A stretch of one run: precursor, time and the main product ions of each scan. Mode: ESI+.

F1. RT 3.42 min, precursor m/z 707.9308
#M/Z	Abund
133.0849	109
177.1106	60
243.1226	54
677.3679	70
685.3444	80
686.3479	51
696.3677	71
699.4076	63
704.3529	127
704.8820	105
705.3801	188
705.8879	63
706.3525	64
707.9229	1000

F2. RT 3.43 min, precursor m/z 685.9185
#M/Z	Abund
113.0630	36
133.0867	150
155.0692	60
177.1111	61
305.1553	58
349.1817	38
393.2073	35
437.2325	49
613.3416	57
676.8950	33
677.3957	68
677.8954	78
683.3666	36
685.9091	1000

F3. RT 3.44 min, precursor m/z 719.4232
#M/Z	Abund
133.0863	522
177.1144	355
195.1220	167
327.2004	221
331.1835	158
371.2276	180
415.2491	213
437.2335	279
481.2627	339
707.9092	158
710.4034	175
716.4355	976
716.9332	1000
717.4453	249

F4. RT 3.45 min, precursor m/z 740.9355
#M/Z	Abund
133.0851	423
221.1402	89
437.2341	113
481.2576	117
482.2697	86
525.2947	119
569.3231	99
729.9338	198
730.4396	128
731.4383	87
732.4160	161
732.9183	128
738.4500	1000
738.9509	614

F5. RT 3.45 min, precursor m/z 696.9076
#M/Z	Abund
133.0855	297
177.1107	131
239.1466	61
393.2094	65
481.2658	69
525.2896	65
569.3060	62
685.9100	173
686.4113	87
688.3888	131
688.8872	85
694.4229	528
694.9235	390
696.8990	1000

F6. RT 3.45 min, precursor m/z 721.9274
#M/Z	Abund
133.0864	163
305.1554	56
349.1817	71
393.2078	53
437.2357	53
481.2617	53
710.4025	98
710.8990	83
711.4059	98
718.3849	143
718.9135	1000
719.4152	846
719.9164	392
720.4185	192

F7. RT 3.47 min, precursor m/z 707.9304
#M/Z	Abund
111.0444	38
133.0865	78
155.0681	43
199.0982	35
231.1228	38
261.1304	37
262.1429	40
305.1570	39
349.1875	74
393.2075	34
481.2611	54
699.4051	61
700.4205	44
707.9219	1000

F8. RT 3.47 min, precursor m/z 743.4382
#M/Z	Abund
133.0857	129
177.1129	105
327.2041	57
349.1852	59
393.2130	49
419.2256	56
481.2567	61
482.2726	48
732.4144	91
732.9191	71
740.3983	237
740.9260	1000
741.4271	417
741.9289	243

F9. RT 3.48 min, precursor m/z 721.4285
#M/Z	Abund
133.0846	106
177.1118	175
243.1217	62
393.2094	64
437.2345	106
525.2878	62
569.3137	62
613.3412	55
710.3991	95
710.8994	82
718.3866	165
718.9150	1000
719.4153	657
719.9135	223

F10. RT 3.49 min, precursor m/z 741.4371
#M/Z	Abund
111.0439	89
133.0858	205
437.2372	125
481.2623	87
525.2845	99
729.9306	84
730.4390	111
730.9373	79
732.4126	80
733.4144	102
738.4470	941
738.9514	713
739.4521	384
741.4271	1000

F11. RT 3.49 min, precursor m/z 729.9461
#M/Z	Abund
133.0854	928
155.0659	507
215.1245	507
243.1227	507
375.2021	580
437.2324	768
481.2648	913
525.2872	522
697.3647	536
700.3839	623
721.4221	754
721.9178	725
726.8898	1000
727.4196	551

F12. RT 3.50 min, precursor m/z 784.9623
#M/Z	Abund
89.0602	101
111.0466	99
133.0873	178
263.1450	115
283.1785	156
349.1852	96
393.2060	93
437.2339	110
525.2918	118
569.3158	123
613.3441	115
773.9570	90
782.4760	1000
782.9745	836

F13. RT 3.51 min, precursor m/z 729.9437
#M/Z	Abund
117.0928	196
133.0866	315
137.0570	187
177.1111	338
287.1555	160
375.1963	164
481.2617	164
525.2927	151
635.5095	129
645.5679	124
661.6752	209
690.6502	147
722.4214	240
729.9329	1000

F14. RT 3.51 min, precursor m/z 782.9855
#M/Z	Abund
133.0861	394
177.1060	185
221.1438	169
239.1373	118
305.1613	126
375.1953	126
393.2084	173
437.2407	173
569.3289	126
773.9573	252
774.4827	134
775.4818	118
776.4275	118
782.9791	1000

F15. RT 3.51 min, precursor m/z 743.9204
#M/Z	Abund
99.0435	62
133.0850	194
177.1126	76
287.1453	88
437.2443	94
569.3058	66
732.4131	76
732.9291	72
733.4038	60
740.3988	88
740.9238	531
741.4330	492
741.9309	288
743.9256	1000

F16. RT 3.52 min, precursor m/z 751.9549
#M/Z	Abund
117.0935	75
133.0859	239
153.0570	73
177.1139	148
199.0945	83
287.1468	112
375.2016	81
479.2426	104
481.2730	117
569.3217	78
675.8138	81
743.4318	122
750.3951	99
751.9506	1000

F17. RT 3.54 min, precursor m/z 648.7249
#M/Z	Abund
133.0864	869
177.1115	598
195.1210	414
239.1478	685
265.1645	303
283.1743	1000
309.1852	238
327.2035	840
371.2262	644
372.2321	209
415.2535	328
584.3436	209
647.0459	316
648.7177	660

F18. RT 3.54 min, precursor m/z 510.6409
#M/Z	Abund
99.0435	250
133.0856	1000
177.1131	400
195.1227	281
239.1487	469
283.1758	325
327.2029	481
331.1728	338
371.2243	488
495.9546	300
502.3028	281
503.2867	419
508.6103	269
508.9616	757

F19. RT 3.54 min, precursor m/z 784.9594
#M/Z	Abund
133.0875	128
177.1091	78
239.1470	72
283.1713	57
349.1682	56
437.2386	109
773.9571	110
774.4666	86
774.9633	65
775.4589	62
776.4370	84
782.4749	601
782.9737	556
784.9505	1000

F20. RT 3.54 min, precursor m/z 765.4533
#M/Z	Abund
133.0863	97
177.1133	118
309.1907	97
393.2111	104
473.4197	100
569.3060	161
677.4120	97
743.3975	111
753.4541	129
754.9442	165
762.4107	136
762.9373	1000
763.4459	570
763.9391	337

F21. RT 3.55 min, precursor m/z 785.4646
#M/Z	Abund
133.0855	240
134.0918	148
177.1110	173
327.1979	105
349.1784	105
437.2325	96
481.2695	176
525.2883	158
773.9592	112
774.4628	112
782.4752	787
782.9743	676
783.4805	413
785.4529	1000

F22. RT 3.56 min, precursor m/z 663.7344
#M/Z	Abund
133.0857	548
177.1125	610
195.1212	390
221.1384	205
239.1492	908
265.1634	274
283.1750	818
284.1774	196
327.2025	982
371.2273	747
415.2550	539
459.2814	399
662.0528	485
663.7267	1000

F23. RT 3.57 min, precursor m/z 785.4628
#M/Z	Abund
99.0455	289
133.0846	712
177.1091	218
393.2185	192
394.2316	167
481.2631	321
507.2833	276
613.3337	180
774.4711	334
776.4376	205
782.4627	353
782.9712	1000
783.4765	923
785.4598	802

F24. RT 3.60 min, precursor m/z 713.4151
#M/Z	Abund
133.0854	361
283.1748	236
305.1553	318
327.2007	292
349.1839	518
393.2083	279
481.2643	275
525.2877	239
569.3132	403
705.7452	275
706.0822	243
711.4186	357
711.7509	1000
713.4118	764

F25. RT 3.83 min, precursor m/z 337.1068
#M/Z	Abund
105.0342	406
116.9966	328
152.0991	297
171.0679	297
215.0310	328
239.9803	422
240.0758	328
249.1206	297
253.9828	344
279.0544	1000
282.9816	359
295.0197	469
295.0609	391
297.0657	860

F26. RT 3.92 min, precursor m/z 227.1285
#M/Z	Abund
105.0600	77
113.9671	65
143.9579	61
145.9566	77
154.1608	71
163.9375	181
166.9815	77
174.0241	61
184.9623	77
185.9831	74
186.9523	100
187.9867	61
225.0993	74
227.1263	1000

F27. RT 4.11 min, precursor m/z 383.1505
#M/Z	Abund
121.0287	117
139.0354	85
199.0202	92
203.0673	1000
204.0710	343
213.0094	81
221.0754	191
222.0855	120
231.0157	141
249.0388	88
284.1162	110
299.1041	184
309.1134	88
375.0729	92

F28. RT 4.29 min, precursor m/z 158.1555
#M/Z	Abund
100.1088	53
102.0901	82
102.1059	61
106.9934	193
109.0153	63
116.1038	63
116.9773	61
119.9722	53
135.9478	61
139.1108	58
140.9444	56
142.1175	53
153.9581	61
158.1543	1000

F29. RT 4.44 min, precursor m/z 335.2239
#M/Z	Abund
179.1039	1000
179.1389	30
180.1087	175
181.1081	28
192.2109	39
197.1144	175
198.1185	46
213.0794	29
230.9597	28
235.9017	28
241.0782	28
264.8927	28
313.0868	28
333.1801	50

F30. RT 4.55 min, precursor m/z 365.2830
#M/Z	Abund
141.0553	301
164.9249	274
189.0842	260
226.9586	301
229.0750	260
240.2422	342
264.9994	315
267.9224	219
304.2566	329
307.2672	274
324.3662	274
327.9387	260
354.2499	288
365.2779	1000

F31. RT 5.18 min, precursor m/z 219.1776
#M/Z	Abund
105.0747	62
130.9710	54
142.0749	59
144.0868	57
148.9745	59
158.9613	68
161.0067	57
172.9663	54
179.1016	54
183.1068	57
191.9023	59
203.1790	57
204.1469	132
219.1737	1000

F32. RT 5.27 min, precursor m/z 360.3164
#M/Z	Abund
105.0336	50
132.1014	398
136.0800	48
163.0773	111
164.0758	88
202.0328	59
255.2339	181
257.9493	54
258.9402	48
260.9018	45
275.8830	63
294.9141	52
326.3601	50
360.3111	1000

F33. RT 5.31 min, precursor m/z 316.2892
#M/Z	Abund
93.0700	54
105.0336	71
106.0833	54
149.0594	120
177.0932	69
187.8942	63
255.2316	100
281.2420	69
289.9114	80
294.0920	57
297.2337	77
314.1289	60
314.1712	57
316.2855	1000

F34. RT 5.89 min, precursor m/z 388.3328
#M/Z	Abund
114.0921	192
123.1154	63
132.1023	824
133.1081	69
149.0207	63
150.1142	57
214.0412	69
253.8279	66
283.2631	1000
284.2663	179
285.2677	44
307.2815	60
349.1905	63
385.9073	66

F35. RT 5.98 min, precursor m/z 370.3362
#M/Z	Abund
106.0877	73
165.1294	80
177.1541	69
222.9244	77
265.8579	73
286.0302	91
294.9110	69
309.2831	245
310.1074	73
322.9108	73
335.1501	69
347.9396	109
367.3101	69
370.3311	1000

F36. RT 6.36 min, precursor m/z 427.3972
#M/Z	Abund
266.9414	58
324.3262	1000
325.3327	200
365.8799	49
392.8467	65
399.2047	58

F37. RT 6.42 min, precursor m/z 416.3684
#M/Z	Abund
97.1080	10
114.0923	18
132.1015	96
150.1134	17
159.9610	12
224.0535	9
242.8438	10
311.2941	119
312.3003	33
334.0877	9
372.1320	9
393.0162	12
397.2943	12
416.3739	1000

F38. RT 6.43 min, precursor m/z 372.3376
#M/Z	Abund
80.0177	84
88.0752	91
95.0850	65
106.0847	427
250.9626	68
257.1227	94
282.8877	68
311.2933	1000
312.2984	288
313.3062	133
345.2333	68
353.2212	84
356.0779	74
369.1653	68

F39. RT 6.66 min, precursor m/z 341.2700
#M/Z	Abund
98.9835	58
105.0315	74
130.9868	93
163.0761	121
164.0732	78
193.0938	89
225.2575	89
257.8120	74
281.2618	74
283.2620	86
294.1600	74
298.1528	93
326.8846	93
341.2678	1000

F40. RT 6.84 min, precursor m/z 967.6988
#M/Z	Abund
98.9842	833
228.2001	51
256.2364	54
283.2625	81
323.2336	722
324.2411	154
341.2493	84
433.9483	51
547.4575	51
641.3611	70
645.4602	1000
646.4609	380
807.9360	54
922.9877	51

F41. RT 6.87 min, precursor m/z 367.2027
#M/Z	Abund
98.9839	1000
99.9914	60
124.9324	69
176.9448	63
365.1319	368
367.1990	280

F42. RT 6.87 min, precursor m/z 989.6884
#M/Z	Abund
163.0738	71
182.0911	75
337.1106	65
345.2168	1000
346.2141	51
347.2274	82
391.7755	68
598.3827	95
664.7517	85
667.4463	170
668.4502	150
669.4634	58
894.2188	65
946.9226	68

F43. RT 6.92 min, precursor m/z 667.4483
#M/Z	Abund
120.9717	64
136.9418	70
163.0779	64
174.9810	83
272.8895	61
278.0635	83
288.8580	64
345.2151	1000
346.0026	67
346.2179	205
347.2389	109
379.2032	61
664.3828	58
664.4673	106

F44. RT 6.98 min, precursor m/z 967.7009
#M/Z	Abund
98.9837	878
141.1144	94
170.0060	102
228.2046	89
249.8695	154
255.2326	89
267.9071	102
323.2337	557
324.2420	236
361.2101	102
645.4595	1000
646.4599	484
929.6036	89
944.5777	102

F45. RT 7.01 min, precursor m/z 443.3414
#M/Z	Abund
118.9162	422
154.9418	467
158.9769	445
210.9313	578
272.8528	356
280.0861	511
339.3319	422
340.8333	467
361.1760	489
379.1834	400
379.2959	533
397.1994	1000
417.2032	422

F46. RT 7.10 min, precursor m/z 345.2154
#M/Z	Abund
105.0316	56
106.0854	62
120.9654	50
154.9444	71
163.0761	142
164.0784	56
212.1517	56
228.9969	62
283.1858	68
283.2595	86
284.2678	56
300.0268	56
345.2165	1000

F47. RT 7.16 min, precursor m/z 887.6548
#M/Z	Abund
227.2001	130
229.2166	152
256.2339	134
278.1763	82
283.2661	134
284.2617	89
302.9127	74
316.9684	78
387.3106	82
708.2698	82
756.9800	86
848.0197	97
883.6909	119
887.6434	1000

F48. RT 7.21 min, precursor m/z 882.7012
#M/Z	Abund
133.0863	109
227.1995	463
228.2000	159
255.2318	636
256.2343	236
283.2634	1000
284.2632	150
311.2940	177
312.2920	159
360.8511	114
517.2676	100
691.2664	118
865.6487	164
866.6725	127

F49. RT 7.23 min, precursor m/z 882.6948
#M/Z	Abund
101.0599	92
227.2001	623
228.2040	77
255.2301	570
256.2352	110
283.2619	497
284.2690	132
336.8114	92
367.2047	101
377.2794	74
459.3879	74
865.6624	203
866.6558	98
882.6879	1000

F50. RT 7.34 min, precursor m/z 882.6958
#M/Z	Abund
133.0840	80
199.1691	109
227.1988	549
228.2051	287
255.2341	376
256.2327	138
275.8137	78
283.2636	586
284.2663	198
311.2966	78
791.1171	80
865.6589	259
866.6672	175
882.6880	1000

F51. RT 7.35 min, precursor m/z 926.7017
#M/Z	Abund
227.2013	438
255.2330	277
256.2299	137
267.0066	94
283.2620	602
321.9304	113
453.9499	129
543.9933	113
679.9691	105
792.0012	102
922.0099	453
923.0160	609
924.0176	227
926.7129	1000

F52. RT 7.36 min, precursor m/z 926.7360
#M/Z	Abund
199.1729	122
227.1995	1000
247.9333	165
255.2315	548
256.2334	148
283.2628	646
284.2684	177
566.9650	139
789.9834	249
790.9952	122
922.0010	604
923.0192	473
923.9973	181
924.0376	194

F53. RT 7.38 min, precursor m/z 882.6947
#M/Z	Abund
95.0871	101
133.0834	76
145.0874	82
227.1982	751
228.2041	82
255.2320	685
283.2632	962
284.2689	252
355.2874	114
612.3834	76
865.6621	205
866.6624	189
867.8482	79
882.6925	1000

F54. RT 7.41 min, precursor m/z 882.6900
#M/Z	Abund
133.0836	60
199.1712	72
227.2021	644
228.2074	173
255.2318	408
256.2359	58
283.2633	492
284.2635	239
311.2992	52
322.2108	58
818.3914	58
865.6558	179
866.6647	112
882.6853	1000

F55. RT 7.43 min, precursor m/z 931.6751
#M/Z	Abund
190.1163	70
228.2090	101
255.2297	81
283.2588	191
284.2593	134
310.2928	87
402.8001	74
428.2975	70
489.7144	70
703.5052	74
927.7269	77
928.7170	154
929.6686	144
931.6704	1000

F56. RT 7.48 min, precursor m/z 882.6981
#M/Z	Abund
227.2000	511
228.2014	180
229.2057	50
255.2333	650
256.2370	82
283.2616	677
284.2686	155
285.2713	48
427.8078	45
486.3279	57
865.6583	145
866.6609	151
867.6696	95
882.6871	1000

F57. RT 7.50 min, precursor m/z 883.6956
#M/Z	Abund
210.1179	73
227.2011	986
228.2029	87
255.2328	545
256.2355	211
281.2486	73
283.2628	1000
284.2665	188
327.2489	79
687.4666	93
821.3171	76
865.6688	317
866.6569	101
883.6923	809

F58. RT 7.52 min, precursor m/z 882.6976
#M/Z	Abund
199.1652	55
227.1989	787
228.2042	76
229.2107	119
255.2302	492
256.2342	96
283.2624	824
284.2680	222
323.1859	60
659.4312	64
767.4641	57
865.6559	188
866.6667	82
882.6861	1000

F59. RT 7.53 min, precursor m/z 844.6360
#M/Z	Abund
124.0813	57
227.2074	54
256.2505	57
284.2643	57
290.7841	54
290.8282	51
317.7017	70
324.9289	51
332.9590	62
603.2032	54
755.5682	54
805.2892	57
819.3532	57
844.6241	1000

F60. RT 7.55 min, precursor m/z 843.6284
#M/Z	Abund
227.1991	38
255.2310	74
256.2329	43
283.2638	57
284.2646	73
292.0738	34
372.3358	30
643.4603	39
713.4118	34
800.2758	34
824.6486	43
839.6599	82
840.6634	60
843.6163	1000

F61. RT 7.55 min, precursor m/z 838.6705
#M/Z	Abund
227.2009	761
228.2059	86
243.1417	106
253.2170	98
255.2320	584
256.2347	290
272.8634	82
283.2646	1000
284.2690	141
317.9533	94
345.2193	82
359.2822	90
821.6292	231
822.6481	94

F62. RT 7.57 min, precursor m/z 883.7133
#M/Z	Abund
145.1077	62
199.1668	77
225.1801	50
227.2012	1000
228.2049	171
255.2318	525
256.2321	62
283.2630	992
284.2678	119
286.2690	54
311.2926	54
659.4272	54
865.6562	167
866.6660	121

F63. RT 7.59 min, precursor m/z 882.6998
#M/Z	Abund
132.1021	40
133.0871	88
227.2008	536
228.2028	184
255.2321	568
256.2350	217
283.2633	974
284.2657	248
311.2964	96
387.3148	42
631.3958	60
865.6633	206
866.6703	108
882.6876	1000

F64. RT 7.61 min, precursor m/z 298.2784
#M/Z	Abund
95.0846	42
103.0752	53
109.0991	49
117.0900	56
145.1197	51
151.1469	38
159.1350	45
239.2375	198
257.2481	1000
258.2493	247
259.2520	86
275.2585	321
276.2604	105
296.1962	44

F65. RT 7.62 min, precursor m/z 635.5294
#M/Z	Abund
130.1056	76
140.9783	170
141.9812	95
158.9875	243
159.9858	86
295.1905	100
313.2059	135
331.2145	116
393.2601	76
411.2698	1000
412.2692	262
413.2718	105
551.4263	189
635.5208	435

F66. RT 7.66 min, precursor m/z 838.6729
#M/Z	Abund
161.1223	53
227.2003	654
228.2036	207
233.1492	46
255.2322	521
256.2372	189
257.2341	57
283.2625	843
284.2654	221
615.4139	46
627.5153	57
821.6323	295
822.6385	53
838.6618	1000

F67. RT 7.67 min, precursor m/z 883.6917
#M/Z	Abund
189.1087	85
227.2016	1000
228.2025	135
255.2320	751
256.2383	146
283.2620	934
284.2680	251
285.2679	94
311.2903	79
399.3120	81
865.6644	164
866.6636	188
867.6677	98
883.6915	622

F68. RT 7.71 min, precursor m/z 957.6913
#M/Z	Abund
110.1015	60
135.1145	60
193.0826	66
213.9419	60
227.1997	220
309.2770	89
390.6940	60
675.4362	86
757.5164	114
804.2329	63
903.7501	60
953.7319	189
954.7504	100
957.6841	1000

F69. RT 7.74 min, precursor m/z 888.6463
#M/Z	Abund
227.1993	56
228.2045	78
283.2649	45
284.2697	54
309.2767	48
512.3870	34
631.4052	45
659.4418	57
825.6130	34
839.2766	34
862.1932	36
884.6840	81
885.6896	71
888.6449	1000

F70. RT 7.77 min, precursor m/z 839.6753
#M/Z	Abund
145.0879	58
199.1666	51
227.2003	890
228.2019	165
255.2325	480
256.2341	80
283.2627	1000
284.2672	224
285.2706	42
587.3728	48
821.6298	233
822.6356	133
823.6330	43
839.6636	644

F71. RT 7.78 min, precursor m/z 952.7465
#M/Z	Abund
133.0860	115
227.2003	669
228.2029	147
263.2478	73
309.0433	70
309.2783	1000
310.2828	191
311.2767	70
405.1611	80
675.4354	99
887.6247	89
935.7024	239
936.6667	73
936.7156	150

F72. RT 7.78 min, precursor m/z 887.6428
#M/Z	Abund
133.0827	40
227.2008	68
228.2034	49
230.1955	21
255.2275	32
255.2865	20
256.2328	29
283.2605	46
284.2668	78
882.6705	25
883.6935	90
884.6938	86
885.6944	32
887.6403	1000

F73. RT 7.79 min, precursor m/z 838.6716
#M/Z	Abund
133.0875	47
189.1113	43
199.1661	47
227.1999	864
228.2046	219
255.2325	837
256.2375	111
283.2632	1000
284.2202	38
284.2658	168
821.6355	161
822.6394	133
823.6361	49
838.6607	806

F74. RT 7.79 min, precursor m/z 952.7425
#M/Z	Abund
131.0937	66
222.1529	96
227.2002	964
228.2044	182
284.2571	53
309.2774	696
310.2800	165
311.2812	58
318.8325	63
339.3006	58
349.3200	66
935.7022	94
937.7148	68
952.7297	1000

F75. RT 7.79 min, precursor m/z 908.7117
#M/Z	Abund
95.1083	79
227.2004	735
228.2030	254
240.8989	72
243.2064	72
270.8633	75
283.2568	79
309.2776	455
310.2818	140
410.8477	86
471.3562	75
904.5990	79
905.5969	90
908.6995	1000

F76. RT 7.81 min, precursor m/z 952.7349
#M/Z	Abund
227.2011	954
228.2030	90
229.2001	62
303.2726	62
309.2768	402
310.2838	175
310.3347	50
331.8512	52
675.4208	48
935.7065	115
936.7047	98
937.7360	63
950.6835	58
952.7316	1000

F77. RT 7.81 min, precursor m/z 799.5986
#M/Z	Abund
117.0913	85
151.0956	74
177.1207	85
227.1976	141
257.2378	81
283.2674	198
309.6941	71
311.2894	110
342.2517	71
344.1707	99
619.4337	88
783.5747	78
795.6295	88
799.5901	1000

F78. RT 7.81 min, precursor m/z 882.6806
#M/Z	Abund
199.1732	65
227.2008	797
228.2041	96
229.2034	57
233.1371	61
255.2321	429
256.2343	211
283.2634	634
284.2680	209
311.2975	120
366.1352	59
631.4092	72
865.6562	242
882.6865	1000

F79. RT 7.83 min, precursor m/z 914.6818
#M/Z	Abund
123.0425	650
128.9515	475
199.1214	625
227.2056	575
296.8669	475
308.7851	525
311.2951	550
631.4250	550
713.4714	625
844.6127	875
910.7159	1000
912.3842	500
912.6124	600
912.6959	500

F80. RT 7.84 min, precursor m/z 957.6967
#M/Z	Abund
108.0852	47
227.1995	198
228.2074	146
245.8865	40
309.2788	99
310.2816	114
339.3008	40
757.4894	50
870.6784	47
952.7206	67
953.7253	204
954.7288	249
955.7367	96
957.6848	1000

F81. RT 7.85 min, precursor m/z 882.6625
#M/Z	Abund
123.1177	59
181.9035	55
227.1999	838
228.2042	192
255.2310	493
256.2345	107
283.2634	1000
284.2645	279
311.2942	103
312.3012	71
659.2887	57
865.6588	319
866.6650	69
867.6564	49

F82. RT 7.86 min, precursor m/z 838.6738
#M/Z	Abund
145.0913	59
189.1118	40
199.1710	34
227.2002	621
228.2052	99
255.2322	700
256.2358	97
257.2382	31
283.2625	966
284.2649	115
821.6322	170
822.6406	99
834.6741	30
838.6617	1000

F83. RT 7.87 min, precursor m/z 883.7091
#M/Z	Abund
95.0879	53
145.0843	58
199.1672	58
227.1997	1000
228.2048	188
255.2327	780
256.2424	83
283.2625	710
284.2664	88
285.2683	70
311.2921	81
687.4767	60
865.6653	182
866.6494	70

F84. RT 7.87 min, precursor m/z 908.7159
#M/Z	Abund
101.0578	117
115.0777	86
198.1936	86
227.1997	1000
228.2010	179
247.8480	86
283.2591	93
309.2785	697
310.2834	321
843.6176	107
891.6639	97
893.6964	100
904.6154	100
906.6269	86

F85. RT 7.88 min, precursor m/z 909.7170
#M/Z	Abund
177.1433	63
227.2002	1000
228.2064	124
247.8545	61
249.2493	66
255.2302	84
283.2682	153
309.2774	868
310.2809	240
365.7624	61
631.3859	106
891.6858	169
892.6926	169
905.7407	79

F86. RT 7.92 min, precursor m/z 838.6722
#M/Z	Abund
133.0853	39
189.1102	34
199.1703	51
227.2001	794
228.2054	120
255.2322	547
256.2364	68
283.2633	896
284.2683	117
311.2912	42
821.6387	226
822.6383	108
823.6390	48
838.6613	1000

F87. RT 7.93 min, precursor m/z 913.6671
#M/Z	Abund
133.0909	40
227.2016	152
228.2045	55
309.2776	151
310.2802	61
311.2832	95
631.4073	103
713.4860	39
714.4951	53
892.6663	93
909.7024	108
910.7016	215
911.7175	80
913.6593	1000

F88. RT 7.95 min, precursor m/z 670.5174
#M/Z	Abund
127.1517	743
221.1330	372
251.2749	543
283.7917	686
345.2191	972
346.2163	1000
347.2240	572
390.9853	686
425.3318	572
452.1600	543
560.0429	543
564.7294	629
608.0710	572

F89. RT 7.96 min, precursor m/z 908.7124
#M/Z	Abund
121.0986	46
141.1168	45
172.1326	43
191.1869	48
227.2002	1000
228.2016	189
309.2778	727
310.2805	145
365.3177	46
453.3741	43
631.4034	56
891.6736	69
892.6808	160
908.7022	885

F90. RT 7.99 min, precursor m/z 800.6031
#M/Z	Abund
133.0909	22
228.1997	29
283.2604	21
284.2692	19
441.0430	20
494.1769	18
534.0876	20
543.3499	25
571.3777	26
594.9982	18
599.4135	43
779.6141	24
796.6395	40
800.5931	1000

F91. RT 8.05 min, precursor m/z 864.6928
#M/Z	Abund
116.0781	85
225.1980	92
227.2007	1000
228.2027	277
229.2037	124
240.8776	89
255.2333	121
276.1606	96
283.2590	152
284.2709	241
309.2794	975
310.2828	277
847.6517	259
862.5668	92

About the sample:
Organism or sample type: Homo sapiens
MS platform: maXis
Study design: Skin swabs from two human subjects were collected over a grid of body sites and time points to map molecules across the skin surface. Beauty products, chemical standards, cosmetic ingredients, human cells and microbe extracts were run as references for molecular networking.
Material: skin swab
Title: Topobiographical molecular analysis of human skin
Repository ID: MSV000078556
